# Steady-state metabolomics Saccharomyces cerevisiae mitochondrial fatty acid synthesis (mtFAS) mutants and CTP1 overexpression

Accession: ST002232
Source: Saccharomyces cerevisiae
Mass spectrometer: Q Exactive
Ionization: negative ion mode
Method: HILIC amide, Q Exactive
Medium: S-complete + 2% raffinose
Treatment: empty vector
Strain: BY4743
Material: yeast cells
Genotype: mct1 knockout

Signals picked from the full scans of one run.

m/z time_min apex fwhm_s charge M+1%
72.009 11.14 3.9e6 19 - -
336.001 11.15 1.0e7 10 1 8
366.048 11.15 3.7e6 23 - -
335.003 11.15 3.5e6 12 - -
129.020 11.16 8.6e6 17 - -
173.009 11.16 4.0e6 16 1 9
95.025 11.16 3.3e6 17 - -
117.020 11.17 3.2e6 21 - -
289.997 11.18 6.5e6 10 - -
115.921 11.18 8.3e6 8 - -
132.025 11.18 6.4e6 2 - -
321.049 11.18 3.6e6 12 - -
132.024 11.18 2.5e6 3 - -
440.177 11.19 8.1e6 16 1 20
85.030 11.19 6.1e6 11 1 8
130.088 11.19 4.1e6 74 - -
115.921 11.21 6.7e6 3 - -
71.014 11.22 1.4e7 4 - -
113.036 11.23 1.2e7 8 - -
132.026 11.23 9.5e6 4 - -
320.987 11.23 8.1e6 10 - -
321.985 11.24 1.7e7 9 - -
322.982 11.24 3.4e6 9 - -
132.025 11.24 8.6e6 5 - -
345.014 11.24 5.5e6 17 - -
287.049 11.24 5.4e6 12 1 11
132.038 11.24 2.3e6 3 - -
134.035 11.25 6.9e6 12 - -
343.019 11.26 1.4e7 17 - -
231.955 11.27 2.4e6 15 - -
71.014 11.28 1.4e7 10 - -
143.976 11.28 2.6e6 17 - -
274.961 11.32 6.0e6 8 - -
134.035 11.32 5.3e6 2 - -
132.026 11.33 8.9e6 3 - -
176.039 11.33 8.4e6 10 - -
157.026 11.34 3.3e6 11 - -
330.055 11.35 2.1e6 7 - -
158.010 11.35 9.1e6 10 - -
383.114 11.35 3.9e6 14 1 19
389.133 11.36 9.7e6 11 1 15
113.036 11.37 7.3e6 7 - -
403.149 11.37 2.4e6 10 - -
299.101 11.38 2.7e6 11 - -
131.046 11.39 1.1e7 1 - -
302.101 11.39 6.1e6 11 - -
367.046 11.39 2.1e6 19 - -
131.047 11.40 1.0e7 3 - -
316.116 11.41 6.1e6 11 - -
389.035 11.42 3.0e6 7 1 13
132.026 11.42 3.9e6 3 - -
346.029 11.43 8.2e6 9 1 12
365.051 11.43 5.4e6 20 - -
106.041 11.43 3.8e6 1 - -
317.039 11.44 5.8e6 10 1 10
132.026 11.44 3.4e6 3 - -
303.024 11.45 1.6e7 9 - -
104.036 11.47 8.7e6 1 - -
383.985 11.49 4.7e6 10 - -
253.987 11.49 3.6e6 3 - -
117.020 11.50 4.4e6 5 - -
354.995 11.50 2.5e6 8 - -
421.941 11.51 3.6e6 11 - -
340.979 11.51 4.8e6 11 - -
325.055 11.51 4.3e6 9 - -
113.036 11.51 5.1e6 10 - -
378.935 11.52 7.0e6 12 1 10
106.041 11.53 5.9e6 1 - -
137.036 11.53 6.6e6 7 1 9
110.073 11.53 3.5e6 2 1 8
136.052 11.54 3.2e6 7 1 9
155.060 11.54 2.8e6 7 - -
131.047 11.54 1.1e7 17 1 6
93.046 11.54 7.5e6 4 1 8
184.002 11.54 4.6e6 16 - -
392.951 11.54 3.5e6 10 - -
363.011 11.54 2.3e6 11 - -
110.073 11.54 3.7e6 3 - -
312.985 11.55 2.2e6 12 - -
104.036 11.56 1.4e7 17 - -
347.087 11.56 1.3e7 4 1 14
297.060 11.56 9.6e6 4 1 9
324.071 11.56 3.3e6 5 1 12
242.995 11.56 3.0e6 4 1 11
258.990 11.56 2.3e6 3 - -
247.034 11.56 2.2e6 5 - -
134.048 11.57 2.3e6 11 1 6
106.041 11.58 2.1e6 2 - -
130.931 11.58 7.7e6 5 1 3
169.986 11.60 1.3e7 16 - -
281.979 11.61 2.7e6 15 1 10
310.969 11.62 2.8e6 14 - -
351.924 11.63 3.0e6 12 - -
253.947 11.63 1.3e7 15 - -
106.041 11.65 3.1e6 1 - -
192.018 11.68 3.8e6 15 - -
202.012 11.68 2.8e6 11 1 7
463.917 11.68 2.3e6 11 - -
365.940 11.69 4.2e6 13 - -
214.049 11.69 4.1e6 12 1 10
139.976 11.69 5.2e6 11 - -
128.960 11.70 5.9e6 15 - -
289.995 11.70 3.2e6 11 - -
98.025 11.70 2.6e6 28 - -
96.960 11.71 9.6e6 1 - -
352.945 11.72 1.2e7 9 1 9
338.929 11.72 8.0e6 9 - -
324.913 11.72 2.5e6 10 1 9
450.922 11.72 6.3e6 8 1 11
254.968 11.72 5.4e6 9 1 8
158.989 11.72 4.9e6 12 - -
436.906 11.72 4.5e6 9 1 14
240.952 11.72 3.0e6 10 1 7
548.899 11.73 2.5e6 7 1 14
96.963 11.74 3.3e6 2 - -
106.041 11.76 3.1e6 3 - -
131.046 11.77 4.5e6 7 - -
343.865 11.78 4.3e6 8 - -
305.909 11.80 2.3e6 10 - -
526.824 11.80 4.4e6 8 1 12
512.808 11.80 3.6e6 8 - -
428.847 11.81 6.4e6 11 1 9
588.711 11.81 2.4e6 9 - -
316.854 11.82 1.6e7 16 1 4
161.046 11.82 6.7e6 4 1 9
490.733 11.82 5.0e6 16 - -
239.077 11.82 4.5e6 8 1 13
476.718 11.82 2.2e6 13 - -
313.855 11.82 2.1e6 11 - -
414.831 11.83 5.0e6 11 1 9
218.877 11.83 1.0e7 24 - -
302.839 11.83 5.8e6 14 - -
225.062 11.83 4.0e6 12 1 9
251.097 11.83 8.6e6 3 1 13
217.109 11.83 2.5e6 3 1 12
281.108 11.84 9.8e6 3 1 16
332.868 11.84 5.8e6 14 1 6
318.852 11.84 3.6e6 13 - -
408.770 11.84 3.2e6 13 - -
406.772 11.84 8.6e6 18 - -
504.749 11.84 6.3e6 14 1 9
602.726 11.84 2.6e6 11 - -
394.754 11.86 3.7e6 22 - -
492.731 11.87 2.5e6 14 - -
568.633 11.87 2.5e6 18 - -
88.041 11.87 1.4e7 3 1 4
117.020 11.88 3.9e6 3 1 6
88.041 11.88 1.2e7 2 1 4
566.636 11.89 4.5e6 17 - -
71.014 11.89 3.5e6 3 - -
194.906 11.89 2.3e6 3 - -
175.036 11.90 6.1e6 2 - -
234.891 11.90 2.2e6 3 - -
392.756 11.90 1.1e7 22 - -
278.981 11.90 5.6e6 2 1 10
656.554 11.91 4.9e6 16 - -
176.934 11.91 2.7e6 3 - -
156.927 11.91 2.4e6 3 - -
194.937 11.91 5.9e6 22 - -
252.915 11.91 3.1e6 3 - -
116.929 11.92 6.5e6 10 - -
658.551 11.92 3.2e6 16 - -
196.885 11.92 5.5e6 4 - -
175.937 11.92 2.2e6 3 - -
310.793 11.93 1.5e7 22 - -
618.598 11.93 6.3e6 20 - -
484.672 11.95 9.5e6 20 - -
620.595 11.95 4.1e6 19 - -
754.523 11.97 2.3e6 19 - -
96.957 11.98 1.1e7 2 - -
341.109 12.00 3.3e6 11 - -
439.076 12.00 4.5e6 14 1 17
401.130 12.01 2.2e6 10 1 24
448.713 12.02 2.3e6 18 - -
387.114 12.03 2.4e6 10 - -
96.965 12.04 2.7e6 2 - -
816.530 12.04 2.3e6 15 - -
96.957 12.06 1.4e7 2 - -
716.565 12.06 4.9e6 18 - -
79.957 12.07 1.1e7 11 - -
582.639 12.08 5.8e6 17 - -
177.922 12.08 2.1e6 7 - -
718.563 12.09 3.3e6 16 - -
446.716 12.09 1.3e7 20 - -
580.641 12.10 1.1e7 19 1 3
270.839 12.10 1.7e7 20 - -
180.922 12.10 4.5e6 22 - -
79.957 12.11 1.3e7 2 - -
814.533 12.11 2.9e6 16 - -
544.683 12.11 1.2e7 17 - -
272.837 12.12 3.2e6 19 - -
678.609 12.13 7.6e6 17 - -
134.916 12.14 2.6e6 26 - -
546.680 12.14 2.6e6 15 - -
680.606 12.14 4.9e6 15 - -
179.883 12.15 2.4e6 9 - -
79.957 12.15 1.4e7 2 - -
236.877 12.16 2.3e6 15 - -
194.938 12.17 3.1e6 2 - -
778.574 12.18 9.4e6 13 1 10
912.501 12.18 5.4e6 12 - -
914.498 12.18 4.1e6 9 - -
234.888 12.18 3.9e6 15 - -
233.883 12.18 5.2e6 18 - -
776.577 12.19 1.6e7 12 - -
644.648 12.19 5.6e6 10 - -
370.803 12.20 9.6e6 11 - -
79.957 12.20 1.6e7 2 - -
508.724 12.20 3.9e6 11 - -
505.730 12.21 2.4e6 10 - -
97.960 12.21 1.1e7 4 - -
79.957 12.25 1.6e7 2 - -
97.960 12.25 1.3e7 2 - -
97.960 12.27 1.3e7 1 - -
347.060 12.27 6.3e6 13 - -
579.947 12.27 6.1e6 6 - -
715.870 12.27 4.7e6 5 1 17
446.018 12.28 2.4e6 6 - -
607.078 12.28 9.4e6 6 - -
741.998 12.28 4.2e6 5 1 26
195.927 12.28 3.9e6 11 - -
196.932 12.28 3.9e6 10 - -
97.960 12.30 1.4e7 3 - -
445.027 12.30 8.0e6 7 1 13
194.934 12.30 6.7e6 2 - -
176.917 12.31 1.2e7 11 - -
608.079 12.31 2.5e6 6 - -
259.839 12.33 6.7e6 5 - -
179.883 12.33 2.7e6 4 - -
488.756 12.33 8.5e6 5 - -
352.832 12.34 1.1e7 4 - -
422.000 12.34 7.0e6 5 - -
624.679 12.34 3.8e6 5 - -
138.971 12.34 3.0e6 7 - -
490.752 12.34 2.3e6 5 - -
174.937 12.34 4.3e6 3 - -
202.072 12.34 2.3e6 9 - -
422.991 12.35 2.2e6 5 - -
480.962 12.35 2.1e6 3 1 24
336.859 12.35 5.5e6 4 - -
472.782 12.35 5.2e6 4 - -
700.971 12.35 4.3e6 4 - -
194.934 12.35 3.7e6 1 - -
608.705 12.35 3.0e6 4 - -
113.025 12.35 2.2e6 4 - -
445.981 12.35 2.5e6 3 - -
558.113 12.36 4.8e6 4 1 27
78.959 12.36 4.8e6 1 - -
324.032 12.36 4.7e6 7 1 27
684.998 12.36 3.6e6 4 1 18
422.954 12.36 6.5e6 3 1 17
390.788 12.36 2.5e6 3 - -
88.041 12.36 2.4e6 18 - -
298.070 12.36 2.2e6 7 - -
374.814 12.36 2.1e6 3 - -
130.088 12.37 3.5e6 17 - -
481.979 12.37 3.1e6 5 1 13
254.865 12.37 3.7e6 3 - -
116.929 12.37 3.3e6 10 - -
238.891 12.37 2.7e6 3 - -
196.885 12.38 3.0e6 7 - -
276.847 12.38 2.6e6 3 - -
442.977 12.38 2.1e6 4 - -
292.821 12.38 2.7e6 3 - -
129.039 12.38 2.4e6 9 - -
603.004 12.39 6.6e6 4 1 17
587.030 12.39 6.1e6 4 - -
466.004 12.39 2.8e6 4 - -
200.945 12.39 2.3e6 3 - -
141.017 12.40 5.1e6 4 1 5
266.958 12.40 3.7e6 4 - -
127.002 12.40 2.9e6 4 - -
268.916 12.40 2.2e6 4 1 17
259.013 12.40 3.6e6 6 - -
154.062 12.41 7.7e6 8 1 7
133.015 12.42 1.6e7 7 1 6
196.895 12.42 5.8e6 11 - -
115.004 12.42 5.7e6 6 - -
232.893 12.43 6.9e6 5 - -
352.852 12.43 3.3e6 4 - -
336.878 12.43 2.9e6 3 - -
198.909 12.43 2.1e6 4 - -
216.919 12.43 1.2e7 5 - -
117.020 12.43 3.1e6 16 - -
178.884 12.44 6.9e6 16 - -
164.957 12.44 2.7e6 6 - -
300.049 12.44 4.3e6 5 - -
178.973 12.45 3.1e6 24 - -
194.937 12.45 2.3e6 9 - -
352.861 12.45 5.5e6 7 - -
214.892 12.45 4.0e6 7 - -
85.030 12.45 2.4e6 3 - -
314.905 12.46 9.6e6 5 - -
330.879 12.46 6.8e6 4 - -
198.918 12.46 1.4e7 7 - -
333.059 12.46 5.1e6 4 - -
557.080 12.46 3.3e6 5 - -
232.902 12.46 1.1e7 8 - -
336.887 12.46 5.1e6 7 - -
334.851 12.46 2.7e6 6 - -
450.838 12.46 2.6e6 4 - -
663.106 12.47 2.4e6 3 - -
318.877 12.47 2.5e6 6 - -
179.063 12.47 2.2e6 3 - -
158.926 12.48 1.1e7 7 - -
472.821 12.48 2.2e6 6 - -
782.061 12.48 4.8e6 6 - -
672.996 12.48 4.0e6 6 - -
662.102 12.49 9.0e6 6 - -
638.031 12.49 6.8e6 5 1 22
237.028 12.49 1.1e7 6 1 10
460.146 12.49 6.0e6 5 1 29
694.978 12.49 5.8e6 8 1 17
541.057 12.50 9.1e6 6 1 28
576.022 12.50 6.2e6 8 - -
577.018 12.50 4.9e6 7 - -
679.004 12.50 3.6e6 9 - -
657.022 12.50 3.5e6 6 - -
537.063 12.50 2.2e6 8 - -
401.015 12.50 6.6e6 4 - -
710.952 12.51 2.3e6 7 - -
134.048 12.51 1.1e7 18 1 7
441.073 12.51 4.0e6 11 - -
229.012 12.51 2.2e6 6 - -
1004.219 12.52 5.8e6 6 1 38
146.046 12.52 3.3e6 26 - -
688.172 12.52 4.3e6 11 - -
802.262 12.52 2.1e6 5 1 38
299.015 12.53 5.1e6 13 - -
439.127 12.53 4.3e6 4 - -
205.035 12.53 3.5e6 12 - -
442.156 12.53 1.6e7 9 1 20
439.118 12.53 1.5e7 8 - -
442.094 12.54 1.1e7 10 1 20
179.063 12.54 4.9e6 3 - -
561.050 12.54 3.4e6 7 - -
109.773 12.55 3.7e6 9 - -
208.983 12.55 2.8e6 13 - -
314.989 12.55 2.7e6 14 - -
820.159 12.55 2.3e6 4 1 50
379.065 12.56 4.6e6 7 1 14
804.186 12.56 2.6e6 7 - -
438.102 12.56 3.0e6 8 - -
107.035 12.56 2.3e6 6 - -
461.068 12.57 9.0e6 11 - -
73.029 12.57 7.1e6 9 - -
819.157 12.57 6.5e6 8 - -
132.031 12.57 4.6e6 19 - -
251.077 12.57 1.5e7 8 - -
803.183 12.57 8.5e6 8 - -
324.102 12.57 7.1e6 9 1 23
154.975 12.57 4.0e6 5 - -
477.042 12.58 3.8e6 13 - -
83.014 12.58 2.3e6 7 - -
509.092 12.58 2.1e6 3 - -
85.030 12.58 1.2e7 11 - -
340.125 12.58 4.1e6 7 - -
117.020 12.58 2.7e6 14 - -
386.130 12.58 2.5e6 7 - -
125.025 12.59 8.8e6 11 - -
115.040 12.59 3.2e6 8 - -
281.088 12.59 1.7e7 8 1 14
166.975 12.59 1.0e7 5 - -
404.104 12.59 9.1e6 9 - -
311.098 12.59 7.3e6 8 1 14
409.096 12.59 2.1e6 7 - -
131.035 12.60 1.6e7 9 - -
149.046 12.60 7.7e6 9 - -
71.016 12.60 3.3e6 1 - -
496.179 12.60 2.5e6 9 - -
379.082 12.60 7.6e6 9 - -
378.089 12.60 4.2e6 6 - -
223.001 12.60 2.3e6 3 - -
180.060 12.60 1.6e7 9 1 18
305.088 12.60 1.0e7 9 - -
343.113 12.60 6.2e6 7 - -
168.991 12.60 5.0e6 5 - -
527.102 12.60 2.6e6 3 - -
252.081 12.60 2.2e6 7 - -
401.130 12.61 6.1e6 8 - -
95.014 12.61 4.1e6 9 - -
705.207 12.61 7.5e6 7 1 29
721.181 12.61 6.5e6 7 1 32
179.063 12.61 5.4e6 3 - -
111.009 12.61 3.1e6 4 - -
153.017 12.61 2.4e6 7 - -
664.161 12.62 7.9e6 4 1 21
261.026 12.62 3.5e6 5 - -
190.973 12.62 3.4e6 11 - -
322.044 12.63 1.5e7 5 1 15
289.054 12.64 2.9e6 9 - -
241.012 12.64 2.8e6 5 - -
482.103 12.64 2.9e6 4 1 22
287.077 12.64 4.6e6 11 - -
303.070 12.65 3.0e6 13 - -
87.009 12.67 9.9e6 18 - -
289.033 12.67 1.5e7 4 1 8
790.121 12.67 2.7e6 4 - -
257.114 12.67 1.1e7 4 1 12
191.026 12.67 4.8e6 10 1 11
